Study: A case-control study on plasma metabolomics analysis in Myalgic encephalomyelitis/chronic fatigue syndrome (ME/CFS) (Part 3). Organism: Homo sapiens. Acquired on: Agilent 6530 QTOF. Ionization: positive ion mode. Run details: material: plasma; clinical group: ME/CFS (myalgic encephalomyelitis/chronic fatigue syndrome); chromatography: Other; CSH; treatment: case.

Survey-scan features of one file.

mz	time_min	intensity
470.470	11.66	6.1e3
753.712	11.66	3.6e3
457.459	11.66	3.1e3
136.067	11.66	2.4e3
356.350	11.66	5.2e3
196.864	11.66	3.5e3
165.112	11.66	2.4e3
323.196	11.66	2.3e3
195.121	11.67	3.9e3
754.715	11.67	3.0e3
159.027	11.67	2.8e3
958.873	11.67	2.5e3
353.247	11.67	2.3e3
167.146	11.67	2.3e3
413.266	11.68	6.7e3
302.144	11.68	4.0e3
300.287	11.69	4.9e3
258.099	11.69	3.4e3
414.274	11.69	3.0e3
203.177	11.70	3.9e3
368.423	11.70	2.8e3
271.238	11.70	2.6e3
150.026	11.71	6.9e3
313.288	11.71	5.1e3
178.119	11.71	2.4e3
663.454	11.71	6.7e3
243.210	11.71	6.6e3
903.528	11.71	5.4e3
299.266	11.71	3.3e3
1497.273	11.71	3.0e3
175.146	11.71	2.8e3
853.798	11.71	2.6e3
1021.441	11.71	2.3e3
737.696	11.72	7.2e3
732.661	11.72	5.2e3
1441.326	11.72	3.7e3
299.271	11.72	3.0e3
134.098	11.72	2.8e3
907.532	11.72	2.8e3
548.931	11.72	2.4e3
